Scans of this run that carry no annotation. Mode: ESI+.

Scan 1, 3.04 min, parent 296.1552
# major
278.1912; 100.1091; 111.0350; 211.1084; 211.0759; 117.0895; 261.1596; 237.0861; 124.0878; 160.0886; 220.2077; 239.2313; 183.0983; 266.1224; 251.0779; 257.2478; 178.1169; 185.1356; 256.9348; 116.0696; 280.1382; 275.1052; 140.0458; 134.0860; 235.1488; 281.1344; 153.0889; 237.9074

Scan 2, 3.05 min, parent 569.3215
# major
569.3152
# minor
322.0555; 531.7880; 537.5035; 253.0889; 567.0837; 197.0732; 331.1043; 463.2365; 260.1705; 340.1318; 205.0471; 365.0759; 252.1281; 267.1288; 133.0861; 223.1327; 324.1502; 473.2281; 167.0285; 365.6651; 519.5553; 140.0716; 369.0802; 433.0482; 283.1556; 388.1356; 432.7048

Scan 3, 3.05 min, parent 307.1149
# major
220.0691; 238.0801; 169.0463; 181.0442; 307.1129; 187.0805; 188.1101; 277.0611; 279.1736; 159.1112; 208.9065; 250.8288; 145.0816; 167.0645; 168.0556; 200.0658; 151.0417; 221.0730; 289.1356
# minor
288.0954; 121.1020; 211.1255; 241.9887; 253.0003; 305.2610; 231.1254; 235.0449; 254.0072

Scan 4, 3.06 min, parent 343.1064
# major
181.0495; 341.2000; 140.0334; 127.0424; 225.1154; 326.1367; 109.0302; 130.1249; 91.0649; 131.0863; 313.1567; 97.0269; 199.0578; 218.0203; 325.0880; 182.0509; 249.1215; 297.0958; 194.0531; 159.0786; 248.1119; 318.0922; 262.9267; 131.1204; 309.0739; 275.1479; 315.0952; 341.2586

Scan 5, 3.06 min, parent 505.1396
# major
177.1149; 274.0867; 201.1080; 177.0487; 209.1537; 307.8724; 107.0480; 210.1545; 213.1733; 341.0897; 418.1078; 503.2529; 177.1652; 247.0918; 153.0937; 163.0407; 231.0226; 319.1216; 466.0528; 229.0952; 294.0973; 294.8720; 263.0525; 149.1312; 387.1529; 470.9770; 473.2584; 173.1281

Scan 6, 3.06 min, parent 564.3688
# major
564.3664; 89.0570; 167.0748; 317.0964; 153.0568; 249.1090; 339.1386; 319.0648; 370.1278; 375.1412; 377.0270; 337.0909; 335.0166; 386.1284; 547.1174; 233.0188; 272.9455; 484.0524; 353.2163; 519.1474; 133.0885; 387.0942; 426.1444; 196.1001; 309.1963; 415.6594; 414.0919; 251.1218

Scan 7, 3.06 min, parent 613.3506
# major
484.1443; 265.1499; 187.9819; 346.8839; 610.4017; 426.9658; 185.0732; 234.0703; 351.1563; 151.0387; 295.1452; 435.1741; 503.5438; 199.0630; 269.1282; 351.1861; 567.1453; 493.1515; 611.6503; 194.1168; 181.0534; 266.1482; 405.1169; 261.8122; 439.0112; 611.3354; 119.9079; 299.0941

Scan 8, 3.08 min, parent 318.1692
# major
205.0814; 193.0213; 107.0707; 279.0542; 287.0468; 305.0944; 316.1482; 177.1097; 223.1091; 177.0885; 133.0884; 120.0474; 221.0287; 161.0915; 241.0833; 270.0229; 256.2689; 181.0459; 249.1217; 137.0450; 272.0593; 177.0568; 261.1435; 249.9793; 297.0960; 173.0602

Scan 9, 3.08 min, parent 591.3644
# major
591.3574; 133.0875; 291.1210; 89.0702; 482.3042; 347.1434; 460.1176; 131.0760; 351.0261; 289.0719; 466.0960; 123.0510; 267.1409; 563.6134; 570.1568; 86.1018; 89.0572; 197.0844; 487.0895; 200.0998; 239.1482; 289.1158; 418.9258; 584.8901; 526.5093; 309.1895; 547.3363; 549.0870

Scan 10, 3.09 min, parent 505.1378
# major
210.1588; 219.1024; 151.1122; 163.0535; 440.4710; 137.1009; 266.2132; 341.1450; 263.1315; 467.2172; 267.2070; 177.0621; 117.0938; 391.1034; 177.1759; 234.0826; 238.0086; 385.0352; 209.1567; 221.0762; 503.2094; 249.1154; 307.1647; 365.0723; 433.0154; 490.2370; 503.2777; 223.1328

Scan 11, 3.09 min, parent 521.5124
# major
519.1289; 507.4984; 267.1600; 201.0659; 344.1266; 514.9966; 181.0459; 395.4757; 499.1893; 460.4887; 323.1880; 386.4765; 509.9950; 302.1111; 90.0526; 277.0679; 516.5185; 240.9722; 498.5377; 508.4826; 295.1317; 193.0793; 457.1450; 486.0630; 94.0379; 199.0744; 473.1635; 311.2490

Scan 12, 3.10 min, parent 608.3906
# major
608.3873; 592.3555; 133.0838; 591.3546; 606.2128; 143.9986; 367.2068; 435.1364; 135.0894; 252.1154; 305.1533; 547.2290; 591.6732; 371.0848; 563.1946; 584.4811; 214.2577; 299.1938; 400.7738; 429.1217; 495.1451; 277.9323; 593.3656; 253.0921; 277.0876; 288.1460; 113.0768; 323.1521

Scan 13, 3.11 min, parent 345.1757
# major
181.0506; 137.0584; 131.0493; 163.0720; 328.1582; 172.1196; 327.1471; 203.1210; 325.0997; 250.1144; 166.0969; 257.0683; 107.1015; 153.1233; 311.1646; 177.0831; 207.0939; 216.9821; 135.0802; 151.0681; 165.0989; 343.0869; 173.0522; 171.8066; 145.0648; 190.9711; 238.9943; 268.1699

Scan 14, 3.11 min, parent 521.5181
# major
507.4964; 498.4862; 327.1669; 137.0556; 519.1124; 519.1927; 411.1229; 267.1618; 263.1137; 345.1194; 454.9915; 516.5182; 163.0712; 265.1401; 374.0250; 211.1643; 349.3587; 291.1208; 495.2558; 499.5845; 501.4665; 138.0548; 353.1490; 433.2676; 181.0534; 181.0829; 195.0849; 221.0523

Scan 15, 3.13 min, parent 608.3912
# major
157.1406; 526.9927; 367.1724; 514.0804; 251.1312; 299.0802; 441.1011; 459.0301; 492.4229; 563.1944; 268.1568; 411.2236; 181.0534; 451.4987; 592.3691; 585.3803; 199.0181; 303.1106; 323.1306; 373.1332; 403.0142; 297.0923; 367.2296; 547.2009; 390.2383; 133.0887; 605.2195; 134.0905

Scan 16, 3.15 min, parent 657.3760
# major
181.0519; 654.4013; 423.0752; 507.5023; 593.0750; 151.0412; 654.2963; 305.1325; 655.1766; 192.0747; 309.0809; 495.7870; 564.6711; 431.1344; 355.2262; 248.0775; 177.1176; 388.7824; 267.1664; 285.1294; 510.6191; 534.1340; 577.1915; 637.6077; 594.0343; 293.1603; 563.1553; 133.0494

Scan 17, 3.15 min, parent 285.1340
# major
244.1218; 111.1145; 266.1709; 85.1027; 266.1482; 275.0852; 99.1132; 178.1035; 229.2157; 176.8530; 283.2320; 251.0808; 226.2686; 283.1494; 244.9396; 225.0409; 268.1504; 156.1103; 127.1411; 265.1467; 155.0883; 189.1261; 205.1753; 225.0170; 110.0543; 267.1321; 282.9911; 141.1799

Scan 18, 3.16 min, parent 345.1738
# major
163.0719; 137.0583; 263.1073; 294.0735; 176.0869; 284.0559; 97.0292; 138.0665; 207.0710; 301.0852; 324.8882; 151.0765; 239.0220; 341.0934; 123.0774; 131.0476; 133.1113; 197.0760; 165.0938; 331.2130; 133.0699; 193.0729; 177.1043; 261.0952; 312.1476; 340.1135; 123.0443; 296.1266

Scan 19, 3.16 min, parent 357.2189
# major
357.2164; 250.1526; 143.0965; 115.0392; 179.0894; 176.0933; 203.1068; 159.0710; 137.1008; 124.1231; 295.1077; 98.9227; 184.1383; 89.0626; 123.0399; 293.2114; 355.2805; 157.0111; 305.0665; 324.1932; 327.0712; 123.1171; 175.0750; 245.0832; 319.0971; 181.0000; 216.1348; 286.1209

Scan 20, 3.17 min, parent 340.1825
# major
181.0453; 323.0911; 273.8891; 317.0891; 305.1323; 267.1514; 144.0796; 260.1030; 113.0704; 321.1068; 307.1050; 191.0287; 159.1261; 329.6836; 145.0576; 201.9972; 135.0755; 133.0630; 225.1004; 324.2037; 338.1576; 133.0952; 182.1333; 256.9663; 280.8206; 337.0980; 181.1309; 183.1222

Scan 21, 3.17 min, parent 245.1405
# major
189.1101; 111.0411; 157.0558; 191.1386; 113.9666; 119.0036; 228.1329; 109.1008; 146.1061; 209.0443; 223.0784; 209.1565; 97.0996; 218.0290; 226.1100; 205.9877; 134.9392; 137.1263; 158.9982; 171.1190; 177.0089; 185.1217; 135.0871; 171.1008; 203.0391; 142.0189; 226.0860; 108.0936

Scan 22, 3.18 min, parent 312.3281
# major
155.1898; 85.0997; 295.0938; 173.1280; 113.1317; 147.1054; 205.0954; 119.0904; 167.1133; 251.0995; 271.2592; 225.1541; 249.1170; 271.0955; 253.2785; 281.9214; 282.0950; 128.1520; 182.0903; 141.1609; 197.2210; 248.1149; 123.0437; 226.0412; 87.0676; 151.0387; 263.1071; 279.0738

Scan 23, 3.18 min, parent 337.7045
# major
329.1889; 89.0607; 243.0973; 264.0596; 318.2055; 319.1047; 291.0969; 135.1148; 318.0778; 144.0721; 166.0891; 95.0530; 197.1121; 328.0967; 329.0412; 169.1943; 301.1402; 87.0602; 133.0845; 210.1177; 210.0000; 319.0645; 177.1161; 163.1575; 265.0720; 254.1433; 260.9568; 202.9962

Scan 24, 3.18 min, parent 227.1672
# major
151.1071; 128.1138; 214.0859; 216.1012; 143.1050; 153.0887; 183.0684; 97.9893; 97.0604; 211.1687; 133.0286; 139.1152; 152.0399; 225.0526; 123.0795; 109.1008; 193.0901; 209.1566; 95.0898; 149.0922; 186.9662; 190.9297; 85.0659; 158.9882; 193.1205; 162.0139; 181.0560; 113.9635

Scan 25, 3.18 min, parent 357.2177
# major
250.1510; 216.1216; 342.2547; 225.7602; 156.1028; 286.1173; 147.0185; 180.0860; 235.0935; 254.1306; 311.0837; 143.0931; 205.0897; 313.9453; 355.2222; 355.2778; 203.1463; 266.0474; 153.1305; 328.0859; 123.1214; 226.0322; 173.1280; 355.1579; 251.1594; 310.0639; 310.0954; 213.1326

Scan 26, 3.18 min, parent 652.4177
# major
652.4092; 133.0870; 525.7059; 635.3977; 92.0830; 442.2795; 307.1364; 400.1726; 217.0816; 265.1691; 351.1784; 133.1089; 279.0339; 89.0569; 519.1879; 177.1128; 347.1726; 519.6683; 99.0433; 221.1408; 303.0308; 310.3126; 475.1332; 567.9360; 325.0923; 395.2155; 567.1690; 303.1208

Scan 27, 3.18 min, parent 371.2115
# major
191.1422; 209.1514; 369.2224; 109.1008; 369.2962; 277.0889; 326.1581; 331.2127; 138.1201; 348.1621; 123.0729; 133.1051; 337.1559; 206.0277; 238.0421; 152.0448; 145.0528; 163.0533; 189.1314; 236.8990; 310.0946; 351.1822; 210.1499; 275.1147; 99.0473; 137.0910; 197.0814; 237.1562

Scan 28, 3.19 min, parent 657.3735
# major
657.3683
# minor
179.0760; 610.0870; 515.7047; 654.4077; 197.1261; 249.1904; 291.1003; 89.0551; 175.0460; 136.0897; 649.8373; 519.2151; 206.9879; 281.1039; 381.2280; 559.1602; 366.1252; 383.2069; 352.1630; 490.1264; 566.1697; 342.1812; 365.3911; 547.5172; 358.0463; 401.1599; 418.1604

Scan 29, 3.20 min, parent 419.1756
# major
217.0862; 205.0840; 173.0599; 265.1027; 190.0628; 401.1599; 331.1259; 219.0933; 235.0952; 167.0726; 206.0934; 265.0739; 191.0674; 330.1065; 203.0735; 218.0834; 176.0815; 315.0985; 268.0981; 364.1340; 174.0677; 249.0649; 219.1145; 123.0464; 263.1119; 159.0779; 351.0853; 352.1386

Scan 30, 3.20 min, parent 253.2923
# major
244.0936; 155.0783; 160.0531; 178.0662; 127.1511; 85.1048; 141.1609; 190.0871; 219.1375; 234.9442; 113.1270; 99.1146; 177.1174; 237.1409; 159.1136; 169.9919; 185.9913; 124.0455; 211.0878; 135.1125; 127.0379; 198.9395; 99.1285; 183.9143; 85.9615

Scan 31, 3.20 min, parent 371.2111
# major
191.1437; 369.1797; 369.2235; 133.1181; 214.0655; 348.1646; 174.1368; 209.1567; 133.1010; 201.1192; 292.0783; 85.0348; 262.0631; 139.1105; 273.0998; 283.0812; 199.8324; 349.1813; 353.0368; 369.1182; 192.1432; 222.0467; 353.1862; 355.1210; 233.0642; 247.0854; 171.1191; 215.0909

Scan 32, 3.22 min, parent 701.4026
# major
701.3925
# minor
392.8434; 250.0138; 296.0514; 678.1168; 458.2595; 539.1831; 433.2512; 677.8268; 173.0261; 309.1649; 596.3340; 178.1115; 370.2618; 409.0853; 585.4769; 684.2880; 319.0684; 266.0541; 521.5427; 660.1745; 409.1697; 440.1412; 615.2953; 573.1093; 606.1545; 699.2972; 600.6833

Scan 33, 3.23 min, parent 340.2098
# major
340.2134; 199.1187; 175.0777; 133.0860; 191.0343; 265.1532; 283.1919; 212.9905; 107.0542; 172.1326; 262.0601; 97.0977; 286.8917; 307.1925; 338.1969; 261.0566; 323.2272; 317.9859; 89.0570; 227.0831; 237.0768; 124.0810; 133.0655; 170.0076; 310.0875; 105.0758; 185.9101; 269.0043

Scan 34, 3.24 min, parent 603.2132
# major
603.2048
# minor
291.1006; 339.1057; 441.1589; 430.1151; 323.1414; 567.7659; 225.1155; 253.0699; 442.1264; 315.0882; 601.7072; 180.0354; 229.0953; 421.0856; 433.1973; 520.4895; 277.0810; 441.2224; 473.1677; 600.1889; 265.0971; 209.0502; 265.1434; 311.0875; 561.1467; 147.0404; 330.1100

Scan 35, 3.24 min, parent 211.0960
# major
211.0961
# minor
160.0432; 77.8911; 199.0603; 163.9536; 84.9615; 178.0583; 125.9844; 135.1126; 118.9452; 175.1487; 167.0157; 165.1640; 193.0875; 171.0672; 169.0858; 187.9956

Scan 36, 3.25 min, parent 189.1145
# major
189.1108; 171.1003; 125.0972; 101.0944; 167.9783
# minor
143.1093; 83.0876; 91.0498; 107.0881; 97.1006; 175.0356; 135.0848; 107.8643; 171.1582; 173.1203

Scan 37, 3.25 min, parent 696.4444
# major
696.4532; 696.4355; 367.1725; 358.9992; 343.0980; 177.1142; 653.4369; 324.1825; 267.0833; 89.0589; 293.1432; 320.0531; 439.2488; 561.6838; 627.0764; 354.2000; 182.1951; 301.0956; 341.1889; 380.1147; 381.2273; 504.1599; 545.2120; 380.1845; 437.1715; 679.4082; 459.1794; 676.1969

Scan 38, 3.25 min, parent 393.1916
# major
393.1917; 370.1682; 238.0392; 303.2076; 167.0725; 391.1877; 234.0977; 360.0701; 233.0735; 378.0781; 219.0434; 359.6853; 326.1368; 245.0703; 375.1836; 253.9850; 286.0469; 310.0851; 347.0728; 216.7742; 279.0906; 109.0219; 351.1154; 295.1863; 335.1368; 211.0967; 355.2524; 147.0669

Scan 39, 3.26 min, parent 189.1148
# major
189.1131; 171.1011; 125.0961; 98.1036
# minor
167.0398; 125.9867; 95.0569; 96.0834; 167.9680; 108.0916; 93.0646; 121.9614; 127.1052; 97.1056; 107.0830; 83.0894; 173.1072; 178.0583; 172.9633

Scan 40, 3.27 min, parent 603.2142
# major
227.0548; 441.1626; 415.1602; 299.0459; 594.9798; 209.0876; 585.0919; 415.1708; 323.0413; 245.0641; 181.0495; 265.1628; 305.0179; 357.0539; 382.2034; 192.0744; 377.1468; 361.1237; 285.0992; 287.0905; 339.1097; 211.1660; 309.1054; 449.2789; 600.1862; 305.1255; 589.1588; 313.0125

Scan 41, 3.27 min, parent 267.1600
# major
245.0723; 263.0751; 105.0778; 155.0388; 231.1436; 157.1033; 211.1082; 250.1521; 153.0224; 197.1116; 107.0480; 138.1016; 245.0540; 265.1467; 141.1847; 174.0635; 138.9723; 225.1065; 154.0376; 209.0445; 216.0458; 157.0858; 174.0871; 181.0481; 207.1457; 205.0784; 253.1332; 190.0626

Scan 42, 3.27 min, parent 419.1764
# major
205.0875; 217.0841; 235.0949; 173.0598; 145.0668; 330.1088; 401.1618; 167.0674; 168.0749; 218.0903; 247.1019; 265.1048; 315.0909; 190.0620; 223.0911; 233.0670; 331.1150; 155.0735; 224.1051; 118.0835; 382.1956
# minor
182.0958; 259.0698; 330.1498; 154.1215; 241.0647; 146.0702; 271.0564

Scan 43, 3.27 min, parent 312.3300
# major
227.0710; 97.1075; 249.1467; 85.1009; 99.1230; 220.1603; 241.1851; 245.0716; 197.2280; 171.1166; 142.1646; 291.0700; 276.0690; 212.9411; 227.0501; 257.1960; 263.0850; 247.0918; 254.8764; 113.1299; 253.1429; 275.0984; 161.1217; 216.2095; 209.1135; 165.0146; 169.0987; 282.1454

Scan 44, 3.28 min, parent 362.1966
# major
133.0878; 125.0976; 89.0609; 97.0135; 340.7152; 188.1047; 239.1511; 196.0221; 124.0776; 177.1195; 217.1090; 242.0661; 351.1862; 263.1009; 116.1145; 193.1897; 137.0612; 199.1248; 301.1439; 164.0631; 192.0774; 310.0816; 352.1931; 161.0561; 215.0940; 252.0523; 297.0616; 253.1395

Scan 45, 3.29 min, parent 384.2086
# major
373.2148; 374.2240; 229.0353; 177.1177; 327.0068; 252.8741; 86.0816; 195.0102; 209.1540; 381.6947; 334.2458; 115.0670; 123.0400; 196.1114; 151.0414; 382.6899; 89.0608; 105.0698; 250.9834; 338.0916; 364.2119; 373.7179; 323.1381; 375.1917; 188.1073; 232.1345; 288.8151; 324.3618

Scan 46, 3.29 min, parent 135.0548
# major
135.0550; 97.9934; 123.0356

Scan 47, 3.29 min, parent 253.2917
# major
99.1161; 234.0706; 201.0575; 213.0691; 151.0438; 211.0911; 85.0977; 131.9827; 197.2269; 176.0106; 235.1338; 94.0707; 113.1361; 224.0042; 212.9615; 234.9397; 185.9563; 218.1175; 142.1695; 155.1776; 214.0106; 170.0752; 107.0893; 219.1349; 209.1195; 185.1058; 156.1776; 237.1658

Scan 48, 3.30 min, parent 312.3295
# major
113.1361; 263.0868; 141.1683; 245.0706; 226.0775; 276.9224; 230.1109; 237.1351; 107.0481; 286.0875; 291.0787; 273.2218; 139.1107; 153.0545; 304.0846; 127.1440; 310.0819; 85.1011; 191.0400; 223.0943; 111.0790; 100.1191; 265.0692; 273.2547; 293.0822; 114.1367; 155.1801; 273.0871

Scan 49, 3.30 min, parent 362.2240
# major
89.0590; 310.0846; 177.1137; 221.1353; 133.0853; 326.2336; 268.1050; 124.0767; 227.0605; 166.0997; 199.1250; 155.1010; 351.6935; 186.1299; 288.9571; 228.1123; 251.1956; 321.0645; 276.1750; 286.0976; 162.0623; 215.1875; 360.0553; 159.0060; 330.0742; 221.1737; 325.1323; 76.0766

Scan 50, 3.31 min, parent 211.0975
# major
162.0497; 192.0887; 169.0679; 198.1021; 143.9980; 155.0514; 185.0301; 149.0634; 179.0657; 198.0741; 162.0775; 175.9790; 189.0634; 155.1034; 187.0645; 199.0858; 166.7950; 123.0864; 193.1080; 200.0887; 103.1119; 204.9420; 198.1637; 209.0476; 125.0889; 167.0725; 186.9530; 144.0049

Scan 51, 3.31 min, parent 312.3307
# major
85.1002; 99.1190; 113.1340; 141.1700; 282.8342; 287.0841; 190.1259; 255.0704; 107.0523; 127.1456; 239.0991; 170.2075; 155.1034; 273.0642; 155.1803; 291.0975; 173.1257; 265.1049; 169.1861; 263.9664; 251.1442; 197.2242; 291.0738; 263.0901; 245.0800; 264.0084; 156.0658; 183.2026

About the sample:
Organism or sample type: Homo sapiens
Mass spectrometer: maXis
Extract: ethanol-water (1:1)
Method: C18 reverse phase, ESI positive, maXis
Material: swab of mobile phone surface
Study: Trace detection of skin molecules on objects Volunteers 12-39 MS/MS Data
